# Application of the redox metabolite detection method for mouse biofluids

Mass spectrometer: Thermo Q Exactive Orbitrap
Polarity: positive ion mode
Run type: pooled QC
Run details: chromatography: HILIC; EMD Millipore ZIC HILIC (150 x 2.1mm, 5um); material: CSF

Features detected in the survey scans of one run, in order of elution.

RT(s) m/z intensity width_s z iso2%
158 159.157 3.3e4 59 - -
158 186.185 3.1e4 18 - -
158 685.201 2.7e4 9 - -
159 834.752 4.3e4 35 - -
159 346.310 2.9e4 21 - -
159 223.063 2.9e4 20 - -
161 109.040 7.3e4 12 - -
161 227.175 5.5e4 17 - -
161 124.076 3.3e4 11 - -
161 121.076 2.7e4 9 - -
161 293.222 2.7e4 11 - -
162 260.076 1.2e5 18 - -
162 254.115 9.4e4 12 - -
162 322.113 7.7e4 17 - -
162 127.086 6.7e4 15 - -
162 169.133 6.3e4 15 - -
162 172.097 5.8e4 18 - -
162 325.131 4.0e4 9 - -
162 220.082 3.4e4 6 - -
162 308.279 3.3e4 14 - -
162 588.446 3.1e4 24 - -
162 846.751 3.0e4 20 - -
162 74.060 2.8e4 17 - -
162 865.801 2.8e4 11 - -
162 853.802 2.3e4 11 - -
164 292.102 8.1e4 20 - -
164 252.107 6.8e4 15 - -
164 246.097 5.9e4 15 - -
164 198.052 5.5e4 9 - -
164 224.077 5.2e4 14 - -
164 838.781 4.3e4 62 - -
164 236.059 3.3e4 23 - -
164 220.182 2.9e4 15 - -
164 530.904 2.9e4 24 - -
165 161.044 3.2e4 12 - -
165 185.117 2.7e4 18 - -
165 344.227 2.6e4 8 - -
167 138.091 6.5e4 47 - -
167 207.050 4.3e4 15 - -
167 189.039 3.7e4 12 - -
168 257.076 7.1e4 24 - -
168 386.977 4.6e4 17 - -
168 837.770 3.9e4 48 - -
168 933.863 3.6e4 24 - -
168 203.143 3.2e4 17 - -
168 215.102 3.1e4 18 - -
168 225.196 3.1e4 32 - -
168 291.253 3.0e4 32 - -
168 515.934 2.9e4 26 - -
170 309.217 6.9e4 21 - -
170 281.105 6.0e4 15 - -
170 228.086 4.1e4 17 - -
170 768.705 3.5e4 57 - -
171 113.034 1.1e5 14 - -
171 116.016 6.7e4 14 - -
171 284.934 6.6e4 42 - -
171 241.154 4.9e4 61 - -
171 621.439 3.3e4 21 - -
171 236.113 3.2e4 14 - -
171 154.086 2.7e4 12 - -
171 140.118 2.6e4 18 - -
173 155.118 9.1e4 17 - -
173 133.086 5.4e4 27 - -
173 238.199 3.9e4 15 - -
173 760.900 3.8e4 24 - -
173 740.674 3.6e4 32 - -
173 266.087 2.8e4 12 - -
174 892.829 3.6e4 23 - -
174 358.201 3.6e4 46 - -
174 410.186 3.1e4 9 - -
174 217.107 3.1e4 26 - -
174 287.151 3.0e4 12 - -
174 115.123 2.8e4 9 - -
174 356.222 2.6e4 15 - -
174 258.070 2.6e4 9 - -
174 369.351 2.6e4 11 - -
174 270.956 2.5e4 15 - -
176 206.139 5.3e4 24 - -
176 229.081 3.6e4 21 - -
176 797.739 3.1e4 12 - -
176 186.185 2.8e4 11 - -
176 278.247 2.6e4 20 - -
177 152.071 2.9e4 11 - -
177 863.786 2.5e4 26 - -
177 314.180 2.2e4 11 - -
179 214.253 3.6e4 73 - -
179 228.048 3.4e4 14 - -
179 444.404 2.7e4 20 - -
180 514.931 1.2e5 36 - -
180 159.029 6.0e4 15 - -
180 311.115 5.0e4 23 - -
180 253.180 3.5e4 21 - -
180 143.081 3.0e4 8 - -
182 178.122 1.1e5 94 - -
182 206.066 1.1e5 15 - -
182 417.039 8.3e4 26 - -
182 256.073 6.2e4 35 - -
182 143.045 4.9e4 12 - -
182 151.012 4.5e4 15 - -
182 333.299 3.4e4 20 - -
182 682.596 3.4e4 11 - -
182 436.304 3.3e4 17 - -
182 657.584 3.2e4 27 - -
182 432.238 3.1e4 51 - -
182 825.771 3.1e4 35 - -
182 880.825 3.0e4 23 - -
182 295.201 3.0e4 20 - -
183 149.013 1.1e5 15 - -
183 137.071 9.3e4 17 - -
183 233.914 7.9e4 14 - -
183 235.913 6.1e4 12 - -
183 496.420 2.7e4 35 - -
185 358.979 7.8e4 24 - -
185 211.169 3.1e4 30 - -
185 306.300 2.8e4 32 - -
185 473.102 2.6e4 22 - -
186 417.021 7.1e4 18 - -
186 103.955 6.3e4 17 - -
186 360.977 5.3e4 20 - -
186 153.091 4.2e4 56 - -
186 237.169 3.7e4 72 - -
186 614.482 3.6e4 65 - -
186 121.966 3.5e4 15 - -
186 150.112 3.3e4 56 - -
186 337.143 2.4e4 9 - -
188 159.040 1.1e5 15 - -
188 504.887 1.0e5 17 - -
188 79.021 4.4e4 26 - -
188 616.477 3.5e4 21 - -
188 118.086 3.3e4 27 - -
188 122.060 3.0e4 15 - -
188 205.137 3.0e4 29 - -
188 197.154 2.8e4 15 - -
188 122.096 2.8e4 23 - -
188 215.103 2.7e4 11 - -
188 665.465 2.5e4 12 - -
189 83.060 1.2e5 20 - -
189 471.105 5.0e4 33 - -
189 712.643 4.6e4 84 - -
189 411.953 3.5e4 11 - -
189 271.092 3.3e4 20 - -
189 334.337 3.2e4 60 - -
189 865.801 3.1e4 23 - -
189 176.055 3.1e4 11 - -
189 362.210 3.0e4 21 - -
189 280.104 2.9e4 18 - -
191 186.149 3.5e4 48 - -
191 340.123 3.1e4 15 - -
191 203.143 2.6e4 9 - -
191 154.086 2.5e4 9 - -
192 200.055 5.7e4 12 - -
192 279.206 5.5e4 22 - -
192 493.407 5.3e4 82 - -
192 188.128 4.9e4 22 - -
192 349.124 4.0e4 9 - -
192 422.337 3.9e4 348 - -
192 143.107 3.3e4 27 - -
192 118.068 2.9e4 9 - -
192 138.055 2.5e4 15 - -
194 90.055 9.3e4 15 - -
194 136.039 6.3e4 16 - -
194 177.055 2.9e4 45 - -
195 265.190 6.1e4 21 - -
195 251.175 5.4e4 22 - -
195 498.879 5.2e4 18 - -
195 172.060 3.7e4 10 - -
195 233.185 3.6e4 14 - -
195 455.178 3.5e4 27 - -
195 125.096 3.1e4 45 - -
197 234.097 1.2e5 22 - -
197 120.065 1.2e5 16 - -
197 268.175 9.4e4 15 - -
197 170.117 6.8e4 21 - -
197 156.065 6.8e4 43 - -
197 141.102 6.7e4 13 - -
197 435.300 6.6e4 82 - -
197 291.118 6.2e4 24 - -
197 910.848 5.8e4 15 - -
197 201.087 5.7e4 33 - -
197 488.889 4.5e4 10 - -
197 601.522 4.4e4 65 - -
197 246.170 4.4e4 10 - -
197 242.284 2.4e4 10 - -
198 332.999 2.5e4 9 - -
198 122.096 2.4e4 10 - -
200 128.070 4.7e4 16 - -
200 922.839 4.3e4 13 - -
200 449.293 3.9e4 48 - -
200 425.364 2.6e4 12 - -
201 141.066 9.8e4 18 - -
201 916.832 4.7e4 12 - -
201 478.000 4.6e4 16 - -
201 313.103 3.8e4 18 - -
201 834.753 3.5e4 25 - -
203 360.128 5.6e4 12 - -
203 551.986 4.1e4 10 - -
203 270.315 4.1e4 72 - -
203 164.067 4.0e4 56 - -
203 875.786 3.5e4 36 - -
203 250.093 3.4e4 12 - -
203 825.771 2.9e4 19 - -
203 740.674 2.7e4 16 - -
203 218.066 2.4e4 9 - -
204 315.070 6.2e4 16 - -
204 894.848 4.5e4 13 - -
204 528.910 4.2e4 16 - -
204 253.180 2.9e4 15 - -
206 130.086 5.8e4 81 - -
206 143.081 3.9e4 16 - -
206 246.097 3.1e4 12 - -
206 97.076 3.0e4 7 - -
206 236.059 2.8e4 13 - -
207 502.040 1.1e5 19 - -
207 116.071 5.5e4 16 - -
207 252.123 3.6e4 82 - -
207 662.020 3.4e4 13 - -
207 412.936 3.3e4 24 - -
207 186.185 3.3e4 267 - -
207 410.186 2.9e4 15 - -
209 440.943 7.2e4 15 - -
209 523.955 6.8e4 19 - -
209 171.185 4.1e4 56 - -
209 288.118 4.1e4 16 - -
209 445.927 3.8e4 13 - -
210 532.014 1.1e5 19 - -
210 445.936 6.6e4 22 - -
210 612.181 3.7e4 29 - -
210 118.068 2.9e4 10 - -
210 232.081 2.8e4 12 - -
210 183.102 2.6e4 18 - -
210 336.105 2.6e4 13 - -
210 177.054 2.4e4 12 - -
210 205.137 2.3e4 16 - -
212 299.094 5.6e4 12 - -
212 428.951 5.2e4 27 - -
212 343.130 4.7e4 9 - -
212 111.493 4.0e4 21 - -
212 260.076 3.6e4 24 - -
212 290.086 2.6e4 10 - -
213 836.914 1.0e5 12 1 22
213 248.124 5.0e4 19 - -
213 425.287 4.4e4 29 - -
213 420.150 4.1e4 10 - -
213 841.947 4.0e4 18 - -
213 271.064 3.8e4 10 - -
213 361.222 3.1e4 15 - -
213 187.108 2.8e4 6 - -
214 326.124 6.5e4 10 - -
214 496.938 3.1e4 12 - -
214 138.091 3.1e4 53 - -
214 685.202 2.7e4 19 - -
216 347.060 8.6e4 18 - -
216 208.081 7.9e4 16 - -
216 364.087 7.6e4 16 - -
216 449.980 6.2e4 18 - -
216 203.066 5.4e4 16 - -
216 222.097 5.4e4 18 - -
216 185.082 5.1e4 16 - -
216 214.071 4.1e4 18 - -
216 197.128 3.4e4 21 - -
216 251.070 3.3e4 25 - -
216 220.182 3.2e4 69 - -
216 405.300 2.7e4 40 - -
216 275.258 2.6e4 34 - -
217 186.089 6.3e4 16 - -
217 139.086 4.7e4 18 - -
217 121.076 4.7e4 15 - -
217 369.351 3.4e4 44 - -
217 148.060 2.6e4 16 - -
217 332.999 2.6e4 13 - -
217 417.237 2.5e4 9 - -
217 115.123 2.5e4 34 - -
217 346.310 2.4e4 12 - -
217 225.196 2.4e4 32 - -
219 154.061 9.1e4 18 - -
219 281.185 7.0e4 43 - -
219 169.061 6.4e4 21 - -
219 665.465 3.4e4 23 - -
219 901.802 3.3e4 38 - -
219 101.071 3.2e4 15 - -
219 197.154 2.8e4 18 - -
219 168.138 2.8e4 24 - -
219 527.435 2.5e4 9 - -
220 211.088 4.1e4 15 - -
222 286.103 7.5e4 19 - -
222 203.143 3.0e4 44 - -
222 766.689 2.0e4 13 - -
223 333.299 2.9e4 12 - -
223 319.284 2.7e4 12 - -
223 445.120 2.7e4 19 - -
223 242.284 2.7e4 16 - -
223 170.118 2.1e4 10 - -
225 103.956 2.3e4 16 - -
226 114.068 4.0e4 9 - -
226 168.065 4.0e4 21 - -
226 126.055 3.2e4 75 - -
226 150.055 2.9e4 13 - -
226 686.199 2.6e4 10 - -
226 188.129 2.5e4 48 - -
226 174.076 2.1e4 9 - -
228 359.108 4.6e4 21 - -
228 357.282 4.2e4 162 - -
228 139.075 2.7e4 45 - -
229 355.116 5.0e4 198 - -
229 125.096 3.1e4 40 - -
229 337.143 3.0e4 51 - -
229 186.076 2.5e4 12 - -
229 326.146 2.2e4 10 - -
229 372.066 2.1e4 21 - -
231 414.227 5.2e4 15 - -
231 109.076 4.1e4 22 - -
231 203.103 2.3e4 16 - -
232 150.076 5.6e4 32 - -
234 236.059 3.6e4 57 - -
235 171.076 8.0e4 31 - -
235 869.942 4.7e4 41 - -
235 475.952 3.8e4 70 - -
235 195.076 3.2e4 37 - -
235 127.112 3.0e4 16 - -
235 109.101 2.7e4 35 - -
235 232.154 2.7e4 13 - -
235 490.401 2.7e4 40 - -
235 268.190 2.3e4 13 - -
235 291.252 2.2e4 15 - -
235 374.062 2.0e4 26 - -
235 126.091 1.7e4 10 - -
235 879.817 1.6e4 13 - -
236 213.087 1.2e5 32 - -
236 142.086 2.5e4 22 - -
236 287.221 2.4e4 13 - -
236 136.076 2.2e4 10 - -
238 169.122 3.1e4 56 - -
238 493.979 2.9e4 16 - -
238 111.055 2.5e4 19 - -
238 198.112 2.3e4 37 - -
238 123.040 2.3e4 9 - -
239 414.051 6.9e4 23 - -
239 378.102 4.3e4 26 - -
239 151.087 3.6e4 32 - -
239 875.786 3.1e4 12 - -
239 305.171 2.4e4 21 - -
241 217.082 9.6e4 19 - -
241 265.062 5.1e4 19 - -
241 72.081 2.6e4 23 - -
241 251.070 2.5e4 13 - -
241 91.054 2.4e4 21 - -
241 332.999 2.4e4 16 - -
241 223.063 2.2e4 16 - -
241 157.122 1.8e4 12 - -
242 417.996 7.7e4 31 - -
242 259.081 6.2e4 28 - -
242 415.097 4.2e4 25 - -
242 350.986 2.7e4 22 - -
242 128.071 2.4e4 18 - -
244 162.099 3.5e4 48 - -
245 124.039 4.2e4 91 - -
245 329.159 2.8e4 16 - -
245 279.180 2.2e4 23 - -
245 181.122 2.2e4 7 - -
245 79.021 2.1e4 16 - -
247 103.500 6.4e4 32 - -
247 89.997 4.4e4 25 - -
247 111.117 4.4e4 9 - -
247 211.169 3.8e4 59 - -
247 404.235 3.7e4 68 - -
247 89.995 3.5e4 26 - -
247 293.174 2.8e4 38 - -
248 120.044 2.8e4 23 - -
248 332.005 2.6e4 40 - -
248 445.107 2.5e4 12 - -
248 418.998 2.2e4 10 - -
248 74.079 1.8e4 10 - -
250 125.107 2.2e4 9 - -
251 413.782 5.0e4 9 - -
251 383.994 3.4e4 16 - -
251 589.448 2.0e4 13 - -
253 414.237 3.4e4 9 - -
254 232.081 5.2e4 31 - -
254 473.320 3.7e4 48 - -
254 473.102 2.6e4 10 - -
254 361.222 2.4e4 37 - -
254 284.294 2.3e4 21 - -
254 256.175 2.0e4 7 - -
256 337.030 9.4e4 25 - -
256 252.107 7.2e4 18 - -
256 459.974 5.2e4 79 - -
256 492.985 4.6e4 48 - -
256 99.055 3.8e4 141 - -
256 160.133 3.8e4 16 - -
256 301.102 2.7e4 10 - -
256 120.089 2.5e4 10 - -
256 425.364 2.4e4 45 - -
256 160.181 1.9e4 13 - -
257 155.118 3.8e4 15 - -
257 122.060 3.7e4 73 - -
257 448.349 3.3e4 43 - -
257 155.045 3.1e4 29 - -
257 240.071 3.1e4 10 - -
257 172.097 2.9e4 66 - -
257 126.091 2.7e4 24 - -
